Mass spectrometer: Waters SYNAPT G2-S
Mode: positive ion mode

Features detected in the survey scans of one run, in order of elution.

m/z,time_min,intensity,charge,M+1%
203.0522,0.71,2.7e3,-,-
365.1042,0.76,1.4e4,-,-
194.1177,0.76,9.5e3,-,-
118.0867,0.76,8.1e3,1,6
348.0696,0.84,1.2e4,-,-
136.0620,0.84,6.3e3,-,-
146.0637,0.84,2.6e3,-,-
429.0375,0.90,4.2e3,-,-
129.1388,0.98,3.5e3,-,-
131.0639,0.98,2.9e3,-,-
159.0592,0.98,2.4e3,-,-
112.1124,0.98,2.4e3,-,-
307.8615,1.09,2.9e3,-,-
285.8810,1.17,2.3e3,-,-
131.9507,1.23,2.2e3,-,-
209.9276,1.31,2.4e3,-,-
279.8647,2.02,2.1e3,-,-
151.9224,2.57,2.5e3,-,-
194.1176,3.09,3.0e3,1,19
217.1045,3.31,1.7e4,1,9
173.0786,3.50,2.7e3,-,-
157.0836,3.83,2.2e3,-,-
191.9402,4.24,3.0e3,-,-
217.1045,4.36,9.0e3,1,9
302.1962,4.63,1.0e4,-,-
261.1303,5.10,2.3e3,-,-
214.9172,5.37,2.1e3,-,-
190.9331,6.03,9.4e3,-,-
167.9172,6.17,3.3e3,-,-
349.1817,6.44,2.3e3,-,-
215.1254,6.50,1.1e4,1,10
268.9099,7.05,3.1e3,1,16
195.9120,7.16,3.3e3,-,-
660.6231,7.71,2.9e3,-,-
660.9109,7.71,2.2e3,-,-
679.0597,7.71,2.2e3,-,-
112.9563,7.85,6.1e3,-,-
113.9640,8.04,6.7e3,-,-
307.1144,8.04,3.5e3,-,-
173.0803,8.10,2.7e3,-,-
